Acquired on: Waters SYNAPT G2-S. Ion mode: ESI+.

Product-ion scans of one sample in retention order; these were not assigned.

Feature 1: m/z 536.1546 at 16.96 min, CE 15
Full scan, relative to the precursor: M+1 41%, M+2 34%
281.0461 100
147.0616 35
282.0467 33
283.0396 22
149.0423 20
327.9591 19
326.9562 16
299.0485 16
415.0342 15
400.2257 12
505.0965 12
248.9784 10
73.0463 10
221.0771 10
341.0122 10
416.0280 9
265.0134 9
326.9704 9
536.1470 8
328.9606 8
176.9955 7
223.0691 7
207.0264 7
333.1778 7
265.0226 6
208.0381 5
281.9413 5
346.9651 5
417.0305 5
503.1010 5
306.8031 5
517.3860 5
317.0928 4
504.0912 4
165.0023 4
221.2182 4

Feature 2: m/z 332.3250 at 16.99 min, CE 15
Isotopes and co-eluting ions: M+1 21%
332.3253 100
240.2644 52
91.0532 19
241.2673 9
92.0566 3
58.0634 1
242.2727 1
69.0537 1
65.0377 1

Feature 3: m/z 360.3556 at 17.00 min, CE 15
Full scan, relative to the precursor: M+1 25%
360.3558 100
268.2949 43
91.0525 17
269.3004 6
269.2919 2
112.9387 2
92.0572 1
354.9461 1
238.8927 1
270.3039 1
64.9103 1
220.0949 1
331.1010 1
105.0661 1
183.0747 1
84.0901 1
277.0907 1
107.0819 1
193.1434 1
259.1034 1
134.0953 1
161.2103 1
326.9843 1
333.9587 1
148.1104 1

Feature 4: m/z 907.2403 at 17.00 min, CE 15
341.0113 100
355.0623 98
429.0815 90
281.0462 72
221.0807 71
207.0289 60
430.0822 59
342.0107 47
356.0617 41
266.9935 36
357.0583 34
907.2470 33
907.2290 29
343.0071 25
222.0806 22
282.0453 19
147.0620 18
283.0446 18
401.9716 13
223.0793 13
431.0841 12
654.5200 12
436.4501 11
291.1827 9
400.9740 8
73.0460 8
483.6733 7
295.0918 7
268.9987 7
417.0247 6
619.0712 6
344.0080 6
148.0631 6
359.0174 6
359.9974 5
431.0733 5

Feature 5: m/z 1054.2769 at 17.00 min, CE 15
355.0639 100
281.0457 74
221.0807 54
429.0805 43
503.0973 36
1054.2749 29
341.0146 24
207.0276 20
266.9955 17
282.0434 16
415.0281 16
283.0422 15
341.0060 15
356.0621 14
222.0851 13
505.0969 11
430.0811 10
343.0067 9
357.0616 7
295.0984 7
282.0501 7
342.0107 7
400.9736 7
504.1010 6
222.0762 6
431.0749 6
417.0272 5
147.0654 5
516.7241 5
950.5891 4
416.0310 4
313.1172 4
324.9773 4
147.0613 4
73.0448 3
268.9922 3

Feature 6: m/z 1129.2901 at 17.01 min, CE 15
355.0623 100
221.0809 70
429.0802 50
281.0435 49
1129.2942 45
356.0629 29
282.0476 27
341.0085 20
207.0271 19
415.0246 16
341.0158 15
430.0809 15
503.0981 15
342.0132 15
266.9933 13
357.0684 13
431.0770 12
505.0992 11
147.0607 9
222.0796 8
357.0559 8
400.9753 7
283.0450 6
504.0907 6
457.4763 6
619.6624 6
295.0943 6
417.0251 5
471.5507 5
578.1136 4
1112.2708 4
223.0809 4
461.9269 4
225.0384 4
272.2803 4
359.0179 3

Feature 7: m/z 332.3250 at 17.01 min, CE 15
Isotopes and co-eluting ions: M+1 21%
332.3248 100
240.2637 50
91.0531 20
241.2682 8
92.0569 2
242.2703 1
65.0376 1

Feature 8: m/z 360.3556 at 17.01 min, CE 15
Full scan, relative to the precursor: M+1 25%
360.3553 100
268.2936 51
91.0530 15
269.2972 11
177.8028 1
269.7382 1
314.1922 1
270.3027 1
271.1176 1
128.1198 1
94.9943 1
257.0578 1
58.0645 1
195.0877 1
270.1889 1
251.0346 1

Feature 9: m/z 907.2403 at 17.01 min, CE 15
341.0120 100
355.0634 96
429.0812 74
281.0456 72
430.0788 50
221.0804 40
356.0630 40
207.0303 39
342.0138 31
282.0454 30
431.0755 29
266.9933 25
907.2433 25
357.0611 23
147.0627 19
73.0460 14
400.9779 11
267.9925 11
326.9582 10
343.0116 10
415.0274 9
359.0201 8
324.9841 8
283.0407 8
223.0766 6
432.0851 6
225.0403 6
891.2164 6
283.0485 6
401.9724 5
402.9754 5
577.1328 4
251.1442 4
326.9712 4
297.0907 3
605.5470 3

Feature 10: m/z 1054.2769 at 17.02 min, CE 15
355.0627 100
281.0455 77
221.0810 58
1054.2754 41
429.0810 39
207.0283 36
341.0101 34
415.0284 33
356.0635 32
147.0623 23
221.0761 21
357.0598 18
503.0949 17
1054.2919 16
342.0096 15
282.0423 13
295.0975 9
504.0952 9
283.0416 9
266.9944 8
282.0495 8
400.9760 8
73.0467 8
326.9594 7
430.0889 6
223.0778 6
209.0244 6
848.7980 5
269.0586 5
149.0449 5
369.1167 5
466.3682 5
632.6805 5
416.0337 4
962.2445 4
505.0900 4

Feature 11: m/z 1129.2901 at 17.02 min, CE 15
355.0638 100
221.0810 73
1129.2921 69
281.0464 65
429.0790 60
341.0096 43
356.0623 30
147.0628 28
207.0276 26
430.0759 21
342.0116 20
430.0875 18
282.0466 17
431.0781 16
283.0435 16
503.0957 15
295.0989 14
415.0280 13
266.9952 11
343.0073 10
73.0453 9
357.0716 9
432.0810 7
505.0942 7
1114.2751 7
1055.2791 7
357.0630 6
504.1009 6
400.9778 6
504.0904 5
1056.2604 5
498.0043 5
965.9054 5
223.0797 5
431.0930 5
222.0816 5

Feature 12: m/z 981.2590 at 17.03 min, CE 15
281.0456 100
355.0632 85
221.0809 73
341.0091 59
207.0296 42
429.0811 40
981.2647 39
282.0457 39
356.0670 30
430.0801 29
415.0308 27
504.0983 23
222.0782 21
342.0089 21
343.0079 20
283.0497 19
147.0641 16
266.9926 15
357.0601 15
503.1042 14
981.2467 14
241.7332 13
208.0308 11
505.0946 10
374.0303 10
505.1046 9
431.0763 8
324.9841 8
503.0909 7
415.0221 7
326.9625 7
73.0451 7
300.0639 7
74.0490 6
390.3970 6
282.0359 6

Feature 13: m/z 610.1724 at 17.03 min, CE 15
355.0631 100
281.0468 51
266.9934 45
400.9749 41
356.0635 39
610.1720 33
147.0630 29
267.9957 23
282.0475 18
401.9776 18
221.0829 15
357.0634 15
266.9877 15
73.0465 15
268.9944 12
335.2507 9
265.0163 8
149.0409 7
577.1190 6
357.0556 6
207.0281 6
222.0776 6
227.0797 5
222.0834 5
283.0403 5
403.0151 5
143.0794 4
386.9381 4
326.9675 4
224.0652 4
326.9561 4
269.1230 4
355.6823 4
299.8872 4
74.0452 4
398.9954 4

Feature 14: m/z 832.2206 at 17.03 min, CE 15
355.0622 100
281.0455 50
221.0791 33
832.2220 33
266.9946 26
341.0102 24
356.0647 19
326.9609 19
207.0287 18
282.0468 16
147.0629 15
429.0783 13
357.0603 13
73.0459 13
415.0249 9
342.0129 8
222.0806 8
283.0416 8
282.0520 8
401.9739 5
416.0304 5
149.0444 5
343.0071 5
400.9742 5
431.0777 4
267.9927 4
358.0556 4
505.0929 4
223.0846 4
327.9597 3
430.0764 3
504.0959 3
577.1039 3
503.0939 3
295.0983 3
109.0658 3

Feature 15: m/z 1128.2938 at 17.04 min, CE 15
355.0637 100
429.0792 68
1128.2946 56
221.0797 55
281.0475 50
341.0100 50
356.0656 26
281.0425 20
73.0460 19
282.0462 16
207.0266 16
342.0110 13
430.0793 13
295.0952 11
266.9949 11
430.0897 10
431.0767 10
503.0913 10
343.0092 9
415.0235 9
147.0621 9
357.0594 7
207.0316 7
503.1003 7
504.0944 6
283.0427 6
416.0293 6
563.0605 5
369.1119 5
236.9275 4
726.7000 4
222.0790 4
326.9628 4
208.0288 4
415.0385 4
504.1035 4

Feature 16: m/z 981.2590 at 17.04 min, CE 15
281.0465 100
221.0792 58
341.0110 48
981.2572 45
429.0815 45
355.0629 41
356.0652 29
207.0289 22
342.0119 19
282.0489 18
147.0639 17
266.9933 14
282.0427 13
343.0101 12
430.0817 10
504.0959 10
283.0428 9
432.0794 9
503.0991 9
227.1936 9
267.9935 8
223.0744 8
357.0580 7
222.0863 7
222.0806 7
505.0867 7
489.0429 7
416.0297 7
343.0193 6
415.0298 6
431.0778 6
295.0918 5
208.0347 5
326.9520 5
73.0463 5
792.5753 5

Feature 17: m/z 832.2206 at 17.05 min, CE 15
355.0627 100
281.0461 70
356.0632 41
221.0800 36
832.2228 32
266.9932 29
282.0476 26
341.0102 22
357.0610 15
207.0273 15
429.0814 10
147.0630 9
342.0132 8
503.1022 7
326.9622 7
223.0772 7
400.9703 7
415.0291 6
430.0800 5
208.0276 5
295.0964 4
577.1150 4
503.0914 4
283.0389 4
400.9800 4
505.1024 4
431.0749 4
326.9551 3
416.0292 3
73.0446 3
417.0196 3
283.0462 3
222.0869 3
327.9595 3
504.0944 3
284.0401 2

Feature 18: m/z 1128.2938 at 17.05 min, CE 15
221.0790 100
355.0624 90
429.0792 78
281.0464 72
341.0096 60
356.0623 37
1128.3022 35
1128.2826 27
430.0774 23
207.0284 23
223.0761 18
282.0456 16
357.0609 16
147.0637 13
400.9787 11
416.1634 11
266.9969 10
431.0789 9
326.9574 9
940.9463 9
505.0880 8
73.0444 7
208.0287 6
283.0443 6
225.0439 6
297.0970 6
416.0225 6
266.9907 5
427.7780 5
503.0930 5
283.0390 5
182.1146 5
415.0318 5
974.8469 4
296.0971 4
208.0331 4

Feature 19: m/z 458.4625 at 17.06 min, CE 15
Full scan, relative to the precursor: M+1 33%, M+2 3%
458.4637 100
366.4030 80
212.2330 35
367.4060 12
58.0642 6
197.8027 5
91.0524 5
402.8716 5
213.2311 5
199.2227 4
291.1974 4
251.0421 3
302.2153 3
247.0349 3
253.7557 3
287.0433 3
431.0730 3
235.1437 3
242.2479 3
328.0513 3
296.3259 2
87.0679 2
406.9408 2
58.0179 2
182.0810 2
263.1127 2
397.4238 2
435.4948 2
315.1806 2
444.2100 2
135.0779 2
145.0980 2
228.1800 2
228.7975 2
426.3219 2
341.0224 2

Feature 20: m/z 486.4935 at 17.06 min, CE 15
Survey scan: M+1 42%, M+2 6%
486.4937 100
394.4315 44
395.4385 22
240.2649 15
367.2870 7
212.2328 6
366.1506 5
443.7637 5
226.2526 4
211.1025 4
182.9017 4
215.1031 4
400.1393 4
351.1533 4
396.4351 4
241.2710 3
422.7268 3
470.1827 3
332.1818 3
198.2175 3
229.0706 3
248.0414 2
455.9325 2
476.8005 2
480.1529 2
58.0645 2
472.3224 2
127.0520 2
129.0679 2
398.1733 2
203.0894 2
214.1203 2
259.9310 2
260.1985 2
383.1130 2
479.4331 2

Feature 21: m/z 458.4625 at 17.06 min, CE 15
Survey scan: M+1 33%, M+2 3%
458.4620 100
366.3993 34
103.1239 31
212.2342 29
366.4075 19
213.2367 13
91.0527 11
367.4016 10
367.4087 4
351.1100 3
400.1006 3
368.1629 3
214.2395 2
321.2115 2
368.4060 2
355.0531 2
433.8272 2
337.1748 2
363.1520 2
198.2180 2
367.0316 2
224.1437 2
342.2289 2
102.1254 2
244.1656 2
359.9352 1
165.1835 1
390.4224 1
117.0717 1
320.2879 1
339.1024 1
367.1619 1
306.1476 1
252.0976 1
288.2609 1
368.3075 1

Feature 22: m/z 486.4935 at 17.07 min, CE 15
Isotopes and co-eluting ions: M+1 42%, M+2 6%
486.4936 100
394.4357 33
395.4322 25
240.2647 15
212.2346 11
384.9461 5
241.2699 4
417.2889 4
400.9797 4
396.4316 4
303.2016 4
198.2133 4
370.7114 3
242.1107 3
249.2684 3
308.9470 3
372.7318 3
173.0358 2
226.2494 2
335.4061 2
96.0431 2
227.1983 2
288.1199 2
178.0163 2
188.9231 2
216.1310 2
171.1107 2
235.1454 2
114.1242 2
213.2383 2
369.3298 2
241.2657 2
222.2001 2
244.0996 2
281.2207 2
296.2343 1

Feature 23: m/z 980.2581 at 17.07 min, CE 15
281.0451 100
341.0116 62
355.0623 51
221.0801 50
980.2653 37
429.0782 34
147.0636 25
282.0460 24
429.0872 20
503.0932 20
207.0299 18
342.0114 17
415.0299 15
431.0815 13
980.2498 13
505.0968 13
430.0846 12
431.0721 12
266.9939 11
430.0760 11
283.0396 11
343.0114 11
357.0613 10
356.0612 9
295.0981 8
832.2344 6
906.2527 6
539.0418 5
356.0681 4
417.0268 4
401.9766 4
489.0479 4
326.9620 4
208.0231 4
909.2326 3
223.0781 3

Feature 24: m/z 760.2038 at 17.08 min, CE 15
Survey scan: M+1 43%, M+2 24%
281.0452 100
282.0471 76
341.0110 61
283.0452 42
343.0110 34
760.2128 30
147.0639 26
760.2006 24
342.0097 24
281.0515 24
356.0644 20
207.0291 19
503.0998 19
209.0249 18
504.0998 17
430.0831 17
326.9568 16
417.0218 16
357.0562 16
357.0659 16
415.0321 16
221.0794 15
324.9851 15
148.0651 14
431.0825 13
208.0273 12
416.0316 11
355.0607 11
223.0741 11
356.0545 10
429.0819 9
73.0467 8
267.0105 8
431.0735 8
417.0332 8
284.0426 8

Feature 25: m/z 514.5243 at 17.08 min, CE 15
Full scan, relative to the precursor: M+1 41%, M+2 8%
514.5232 100
422.4630 41
240.2645 35
423.4703 10
424.4720 7
226.2502 6
423.4780 3
423.4597 3
336.9530 3
58.0633 2
241.2730 2
212.2415 2
486.4156 2
440.6553 2
488.2325 2
95.0135 2
332.1234 2
268.8427 1
271.1294 1
329.0963 1
511.4001 1
454.2935 1
265.0974 1
322.9263 1
91.0518 1
359.7486 1
92.0567 1
118.0710 1
423.2285 1
241.0203 1
316.0212 1
380.9793 1
415.1801 1
422.1691 1
235.2459 1
347.1502 1

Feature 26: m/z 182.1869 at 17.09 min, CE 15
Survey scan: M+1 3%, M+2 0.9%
103.3815 100
182.1872 35
142.4576 9

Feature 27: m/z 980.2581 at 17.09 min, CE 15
281.0462 100
355.0642 71
341.0130 51
980.2601 49
221.0804 48
429.0806 46
207.0280 25
503.0954 23
356.0620 22
415.0295 21
282.0474 21
430.0852 21
295.0998 14
504.0999 14
283.0431 14
342.0142 13
431.0761 9
73.0451 9
430.0760 8
222.0827 7
266.0162 6
147.0654 6
400.9823 6
343.0048 6
326.9621 6
505.0950 5
149.0400 5
266.9929 5
299.0543 5
324.9857 4
416.0265 4
357.0591 4
147.0611 4
357.0716 4
291.9770 3
225.0388 3

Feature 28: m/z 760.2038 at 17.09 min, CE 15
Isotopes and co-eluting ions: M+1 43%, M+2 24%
281.0453 100
760.2067 70
282.0458 63
343.0074 43
207.0276 36
341.0109 35
283.0448 35
221.0818 29
356.0651 28
355.0633 28
147.0622 26
342.0113 23
504.1006 22
429.0821 18
430.0782 15
506.1014 14
283.0394 13
324.9781 12
328.9563 12
505.0995 11
431.0793 11
417.0242 10
148.0641 10
208.0310 10
326.9626 10
503.0965 10
266.9970 10
357.0597 9
222.0837 9
415.0317 8
280.1375 8
327.9566 8
451.3357 7
358.0574 7
419.0345 7
300.0631 7

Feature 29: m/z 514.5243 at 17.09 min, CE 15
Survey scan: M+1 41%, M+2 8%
514.5239 100
422.4646 54
240.2634 32
423.4674 17
241.2678 8
347.1486 5
288.0459 4
467.6801 3
424.2473 3
91.0505 3
405.1334 2
497.2038 2
375.1953 2
472.7181 2
296.3246 2
198.2195 2
226.2492 2
424.4688 2
349.1684 2
410.1595 2
348.1510 2
438.4969 2
348.1645 2
341.7726 2
241.2746 1
58.0656 1
488.7559 1
317.1216 1
397.2813 1
424.6578 1
496.8448 1
91.0545 1
344.1265 1
509.0878 1
343.2245 1
423.1744 1

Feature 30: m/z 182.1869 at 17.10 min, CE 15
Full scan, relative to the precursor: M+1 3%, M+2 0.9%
145.0617 100
98.9591 45
166.0300 25
